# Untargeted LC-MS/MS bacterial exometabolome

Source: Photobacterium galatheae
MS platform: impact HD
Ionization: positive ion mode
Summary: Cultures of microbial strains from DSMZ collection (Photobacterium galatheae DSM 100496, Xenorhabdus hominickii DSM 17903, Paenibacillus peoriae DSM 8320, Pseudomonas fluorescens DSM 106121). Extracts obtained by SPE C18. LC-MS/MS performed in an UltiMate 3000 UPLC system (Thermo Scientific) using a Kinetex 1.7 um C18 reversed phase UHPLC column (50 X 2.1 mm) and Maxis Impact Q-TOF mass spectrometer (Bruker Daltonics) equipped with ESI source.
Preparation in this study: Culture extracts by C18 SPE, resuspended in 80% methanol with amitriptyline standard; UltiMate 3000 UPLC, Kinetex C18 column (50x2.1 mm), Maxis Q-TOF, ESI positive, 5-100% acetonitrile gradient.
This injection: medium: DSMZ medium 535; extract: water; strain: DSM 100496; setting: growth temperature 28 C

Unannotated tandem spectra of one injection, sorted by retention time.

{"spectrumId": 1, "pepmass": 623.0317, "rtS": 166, "mzs": [184.047, 229.074, 393.960, 415.962, 455.982, 475.987, 477.984, 540.003, 558.014, 623.033], "intensities": [23, 42, 14, 10, 12, 17, 27, 76, 32, 100]}

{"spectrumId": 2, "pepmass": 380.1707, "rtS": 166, "mzs": [72.029, 110.029, 116.029, 120.040, 130.028, 136.040, 178.102, 187.079, 188.041, 219.124], "intensities": [25, 19, 13, 100, 34, 18, 10, 56, 21, 15]}

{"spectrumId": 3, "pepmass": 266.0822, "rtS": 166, "mzs": [70.013, 86.049, 100.978, 103.011, 119.022, 120.041, 121.044, 129.065, 180.998, 202.060], "intensities": [6, 7, 7, 13, 6, 100, 10, 8, 6, 17]}

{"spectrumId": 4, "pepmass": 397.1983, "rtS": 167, "mzs": [70.013, 86.049, 116.030, 117.033, 141.029, 169.029], "intensities": [12, 33, 100, 6, 7, 9]}

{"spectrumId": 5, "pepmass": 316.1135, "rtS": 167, "mzs": [86.049, 112.070, 130.027, 132.043, 146.025, 155.084, 159.059, 170.029, 188.042, 201.097], "intensities": [22, 28, 38, 22, 51, 66, 35, 18, 100, 34]}

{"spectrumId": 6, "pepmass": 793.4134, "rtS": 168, "mzs": [86.048, 116.030, 117.032, 229.130, 254.129, 282.126, 397.199, 398.200], "intensities": [6, 100, 4, 10, 10, 5, 44, 11]}

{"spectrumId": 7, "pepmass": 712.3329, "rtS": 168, "mzs": [86.049, 116.030, 117.033, 120.041, 229.131, 254.129, 282.125, 397.200, 457.200, 709.312], "intensities": [10, 100, 7, 7, 13, 8, 6, 33, 6, 6]}

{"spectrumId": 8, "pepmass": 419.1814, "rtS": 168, "mzs": [86.049, 116.029, 138.015, 155.046, 188.042, 209.027, 276.114, 322.123, 323.125, 419.182], "intensities": [8, 11, 7, 8, 7, 15, 11, 60, 8, 100]}

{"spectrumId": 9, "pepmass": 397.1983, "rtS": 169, "mzs": [70.013, 86.049, 116.030, 117.033, 141.029, 169.029], "intensities": [12, 34, 100, 7, 7, 9]}

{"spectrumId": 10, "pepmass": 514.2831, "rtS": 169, "mzs": [70.013, 159.043, 187.043, 229.131, 230.134], "intensities": [7, 14, 13, 100, 14]}

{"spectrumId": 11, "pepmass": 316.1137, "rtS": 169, "mzs": [86.049, 130.027, 132.043, 144.046, 146.025, 155.084, 159.059, 170.029, 188.042, 201.096], "intensities": [17, 32, 21, 12, 44, 30, 31, 18, 100, 14]}

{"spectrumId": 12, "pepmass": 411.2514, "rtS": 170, "mzs": [70.013, 112.070, 141.102, 153.068, 169.102, 181.068, 197.101, 215.114, 216.117, 298.159], "intensities": [17, 13, 15, 100, 60, 33, 37, 77, 11, 40]}

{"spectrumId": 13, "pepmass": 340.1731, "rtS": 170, "mzs": [70.013, 83.996, 86.048, 110.028, 116.029, 118.046, 129.027, 197.100, 198.102, 229.131], "intensities": [20, 41, 62, 12, 95, 8, 33, 100, 10, 8]}

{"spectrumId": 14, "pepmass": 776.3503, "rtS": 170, "mzs": [136.038, 159.042, 203.076, 204.080, 340.138, 366.155, 383.182, 411.178, 412.183, 574.250], "intensities": [22, 22, 100, 12, 15, 14, 29, 78, 16, 15]}

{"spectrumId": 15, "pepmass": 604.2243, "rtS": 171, "mzs": [130.027, 183.062, 184.046, 185.050, 188.042, 229.073, 230.077, 255.092, 259.072, 328.114], "intensities": [5, 10, 46, 6, 6, 100, 16, 6, 10, 5]}

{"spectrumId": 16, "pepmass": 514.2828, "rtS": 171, "mzs": [70.013, 72.030, 136.038, 157.064, 159.044, 185.063, 187.043, 229.131, 230.134, 233.105], "intensities": [14, 5, 17, 14, 12, 11, 12, 100, 13, 8]}

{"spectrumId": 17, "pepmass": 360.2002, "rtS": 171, "mzs": [86.049, 132.064, 133.023, 155.083, 183.084, 184.069, 197.100, 201.096, 202.101], "intensities": [63, 9, 5, 24, 17, 5, 7, 100, 7]}

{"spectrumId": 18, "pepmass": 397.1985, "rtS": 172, "mzs": [70.013, 86.049, 110.028, 116.030, 120.040, 128.033, 130.027, 132.064, 169.030, 197.102], "intensities": [9, 49, 7, 100, 22, 25, 7, 8, 11, 16]}

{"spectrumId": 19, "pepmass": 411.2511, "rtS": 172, "mzs": [70.013, 86.049, 112.070, 120.040, 153.068, 169.102, 181.067, 197.102, 215.113, 298.159], "intensities": [19, 16, 22, 11, 100, 41, 21, 37, 72, 36]}

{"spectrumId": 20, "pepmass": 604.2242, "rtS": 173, "mzs": [130.027, 183.062, 184.046, 185.050, 188.042, 229.074, 230.076, 255.092, 259.072, 328.114], "intensities": [5, 10, 51, 7, 6, 100, 14, 6, 10, 5]}

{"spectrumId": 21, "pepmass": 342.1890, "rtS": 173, "mzs": [70.013, 72.029, 83.996, 86.049, 110.029, 116.029, 132.065, 183.084, 197.100, 229.131], "intensities": [24, 20, 33, 63, 21, 42, 24, 100, 40, 38]}

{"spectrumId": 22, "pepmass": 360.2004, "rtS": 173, "mzs": [86.049, 104.990, 132.064, 155.084, 163.043, 183.083, 184.068, 184.086, 201.097, 202.100], "intensities": [69, 7, 18, 26, 11, 43, 8, 10, 100, 11]}

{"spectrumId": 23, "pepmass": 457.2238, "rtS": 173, "mzs": [86.049, 102.012, 127.048, 132.064, 155.047, 197.064, 197.101, 215.113, 228.108, 243.111], "intensities": [21, 31, 29, 17, 26, 100, 18, 35, 12, 17]}

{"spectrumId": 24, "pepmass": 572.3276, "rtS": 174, "mzs": [86.048, 183.120, 187.115, 211.118, 215.113, 223.130, 251.130, 261.124, 459.239, 572.330], "intensities": [47, 90, 72, 93, 51, 100, 45, 54, 59, 60]}

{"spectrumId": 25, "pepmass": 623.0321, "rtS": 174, "mzs": [393.959, 413.969, 415.964, 455.982, 475.989, 477.983, 540.003, 541.009, 558.016, 623.032], "intensities": [16, 8, 12, 14, 17, 32, 87, 9, 31, 100]}

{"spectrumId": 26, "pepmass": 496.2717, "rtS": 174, "mzs": [70.013, 183.047, 183.120, 184.123, 238.096, 266.094, 267.097, 351.190, 352.193, 379.187], "intensities": [37, 19, 97, 14, 13, 100, 14, 95, 20, 9]}

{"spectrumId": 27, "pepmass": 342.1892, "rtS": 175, "mzs": [72.030, 83.996, 86.049, 110.030, 116.030, 132.064, 138.055, 183.083, 185.136, 229.130], "intensities": [31, 22, 75, 30, 8, 18, 13, 100, 19, 21]}

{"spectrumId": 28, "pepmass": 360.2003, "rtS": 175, "mzs": [86.049, 104.990, 120.039, 128.068, 132.063, 158.084, 163.043, 183.083, 201.097, 202.099], "intensities": [92, 36, 14, 30, 22, 30, 41, 73, 100, 15]}

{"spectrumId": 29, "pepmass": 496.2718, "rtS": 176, "mzs": [70.013, 183.046, 183.119, 184.123, 238.096, 266.094, 267.097, 351.191, 352.194, 379.190], "intensities": [36, 20, 99, 13, 16, 100, 16, 91, 19, 8]}

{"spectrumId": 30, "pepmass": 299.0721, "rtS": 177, "mzs": [147.020, 184.022, 211.034, 236.033, 238.049, 239.034, 240.038, 264.031, 281.060, 282.061], "intensities": [9, 10, 11, 18, 39, 59, 8, 11, 100, 14]}

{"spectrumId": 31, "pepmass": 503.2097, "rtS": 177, "mzs": [86.048, 120.040, 183.062, 183.120, 184.045, 185.050, 215.114, 229.073, 229.130, 230.076], "intensities": [13, 14, 16, 17, 58, 14, 12, 100, 17, 12]}

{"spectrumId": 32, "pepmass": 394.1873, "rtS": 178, "mzs": [86.049, 115.994, 120.041, 121.044, 141.066, 155.083, 156.068, 166.054, 201.096, 202.100], "intensities": [47, 5, 40, 5, 5, 18, 11, 12, 100, 13]}

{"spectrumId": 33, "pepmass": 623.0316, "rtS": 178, "mzs": [393.963, 413.969, 415.964, 455.981, 475.989, 477.984, 540.004, 541.005, 558.013, 623.033], "intensities": [14, 10, 9, 14, 18, 32, 86, 10, 29, 100]}

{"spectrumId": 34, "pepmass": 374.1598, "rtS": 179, "mzs": [70.013, 83.997, 86.048, 116.029, 120.041, 132.042, 186.061, 231.090, 232.094, 263.119], "intensities": [32, 13, 23, 69, 100, 16, 13, 29, 11, 39]}

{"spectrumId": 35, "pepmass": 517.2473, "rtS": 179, "mzs": [70.013, 86.049, 102.011, 144.068, 169.101, 197.101, 229.132, 243.112, 244.116, 298.159], "intensities": [8, 12, 10, 8, 7, 25, 18, 100, 12, 7]}

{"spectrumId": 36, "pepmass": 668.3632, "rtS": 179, "mzs": [86.049, 167.051, 184.080, 201.097, 212.079, 229.131, 230.134, 440.244, 622.026, 666.338], "intensities": [17, 12, 13, 16, 62, 100, 19, 45, 14, 12]}

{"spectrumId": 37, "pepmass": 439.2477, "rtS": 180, "mzs": [70.013, 72.029, 86.049, 116.030, 117.033, 129.028, 197.101, 211.121, 215.112, 225.101], "intensities": [12, 18, 14, 100, 6, 6, 47, 6, 7, 9]}

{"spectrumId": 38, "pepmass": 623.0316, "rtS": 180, "mzs": [393.960, 413.967, 415.961, 455.981, 475.988, 477.984, 540.003, 541.004, 558.015, 623.032], "intensities": [17, 10, 9, 16, 18, 32, 85, 10, 28, 100]}

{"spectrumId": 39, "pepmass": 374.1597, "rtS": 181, "mzs": [70.013, 72.030, 83.996, 86.049, 116.029, 120.041, 166.055, 183.083, 231.089, 263.119], "intensities": [20, 9, 9, 11, 45, 100, 16, 20, 19, 20]}

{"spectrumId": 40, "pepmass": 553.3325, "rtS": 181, "mzs": [70.013, 126.016, 195.085, 200.113, 201.098, 229.131, 230.134, 326.193, 327.197], "intensities": [6, 4, 4, 7, 7, 68, 9, 100, 18]}

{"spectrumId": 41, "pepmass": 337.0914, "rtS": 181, "mzs": [70.013, 84.032, 110.029, 120.041, 129.064, 130.026, 130.046, 147.078, 155.060, 244.142], "intensities": [24, 31, 100, 32, 34, 21, 19, 28, 16, 22]}

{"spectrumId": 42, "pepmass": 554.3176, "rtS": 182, "mzs": [70.013, 126.016, 201.096, 229.131, 230.134, 326.193, 327.196], "intensities": [6, 4, 8, 75, 10, 100, 17]}

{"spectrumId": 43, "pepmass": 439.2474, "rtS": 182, "mzs": [70.015, 72.029, 86.049, 116.029, 117.031, 183.083, 183.120, 197.101, 211.119, 229.131], "intensities": [10, 11, 19, 100, 10, 18, 19, 28, 12, 9]}

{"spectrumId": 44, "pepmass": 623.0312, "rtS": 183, "mzs": [393.959, 413.968, 415.965, 455.983, 475.988, 477.984, 540.003, 541.003, 558.014, 623.033], "intensities": [14, 10, 10, 14, 16, 32, 83, 8, 26, 100]}

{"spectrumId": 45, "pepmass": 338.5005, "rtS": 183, "mzs": [70.014, 84.033, 110.029, 120.041, 129.064, 130.047, 147.078, 217.109, 244.143, 266.140], "intensities": [41, 28, 100, 21, 38, 23, 39, 25, 83, 24]}

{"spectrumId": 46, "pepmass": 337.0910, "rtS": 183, "mzs": [70.014, 83.012, 84.032, 110.029, 120.041, 129.065, 130.049, 147.078, 244.144, 292.137], "intensities": [25, 11, 21, 100, 25, 24, 16, 25, 36, 11]}

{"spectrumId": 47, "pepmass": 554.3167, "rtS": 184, "mzs": [70.013, 86.049, 126.016, 195.084, 201.097, 229.131, 230.134, 326.193, 327.196], "intensities": [8, 6, 5, 5, 10, 86, 13, 100, 22]}

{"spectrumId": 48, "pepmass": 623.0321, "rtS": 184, "mzs": [393.961, 413.967, 415.966, 455.980, 475.986, 477.982, 540.003, 541.005, 558.014, 623.032], "intensities": [15, 11, 11, 16, 19, 30, 79, 9, 29, 100]}

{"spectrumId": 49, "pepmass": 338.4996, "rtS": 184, "mzs": [70.013, 84.032, 110.028, 120.040, 129.063, 130.048, 147.078, 217.108, 244.145, 266.140], "intensities": [32, 29, 100, 24, 30, 26, 38, 19, 76, 25]}

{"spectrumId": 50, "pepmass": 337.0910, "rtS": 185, "mzs": [70.014, 84.033, 110.029, 120.040, 129.065, 130.051, 147.077, 244.143, 248.127, 337.092], "intensities": [25, 15, 100, 28, 21, 10, 20, 26, 8, 10]}

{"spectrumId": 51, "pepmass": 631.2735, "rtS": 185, "mzs": [150.031, 183.064, 183.120, 184.045, 211.117, 229.073, 230.074, 258.086, 283.123, 357.145], "intensities": [15, 17, 20, 39, 21, 100, 14, 16, 16, 30]}

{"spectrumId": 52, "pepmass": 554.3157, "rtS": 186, "mzs": [70.013, 86.048, 126.015, 201.097, 229.131, 230.134, 326.192, 327.195], "intensities": [7, 5, 5, 10, 92, 12, 100, 20]}

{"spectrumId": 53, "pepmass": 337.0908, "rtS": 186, "mzs": [70.013, 84.032, 110.029, 120.040, 129.063, 130.047, 147.078, 217.109, 244.144, 337.092], "intensities": [25, 34, 100, 21, 31, 15, 17, 12, 30, 20]}

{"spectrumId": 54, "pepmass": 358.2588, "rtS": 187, "mzs": [83.996, 86.049, 104.990, 116.031, 120.039, 129.027, 132.064, 163.043, 197.100, 201.097], "intensities": [18, 100, 18, 14, 10, 13, 13, 52, 36, 14]}

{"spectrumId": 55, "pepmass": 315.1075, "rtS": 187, "mzs": [86.048, 104.990, 110.028, 116.943, 138.059, 149.025, 150.029, 158.083, 159.059, 184.054], "intensities": [8, 44, 8, 5, 6, 100, 19, 8, 10, 5]}

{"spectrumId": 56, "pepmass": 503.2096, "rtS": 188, "mzs": [130.026, 183.062, 184.046, 185.049, 188.042, 229.073, 230.077, 257.072], "intensities": [9, 18, 57, 9, 10, 100, 15, 6]}

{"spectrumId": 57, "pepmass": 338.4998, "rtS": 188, "mzs": [70.013, 84.033, 110.029, 120.040, 129.063, 130.047, 147.078, 217.108, 244.144, 266.142], "intensities": [28, 18, 100, 19, 32, 19, 43, 18, 77, 17]}

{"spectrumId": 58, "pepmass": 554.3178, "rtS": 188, "mzs": [70.014, 86.049, 201.095, 229.131, 230.135, 326.193, 327.198], "intensities": [5, 5, 9, 85, 11, 100, 17]}

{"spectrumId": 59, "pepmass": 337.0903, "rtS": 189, "mzs": [70.012, 83.996, 84.033, 110.029, 120.040, 129.063, 130.048, 147.077, 244.143, 337.091], "intensities": [16, 14, 27, 100, 23, 13, 19, 24, 37, 16]}

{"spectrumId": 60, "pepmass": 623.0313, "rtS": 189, "mzs": [217.109, 245.106, 393.961, 415.963, 455.981, 475.987, 477.984, 540.003, 558.014, 623.032], "intensities": [19, 14, 16, 11, 14, 19, 39, 85, 30, 100]}
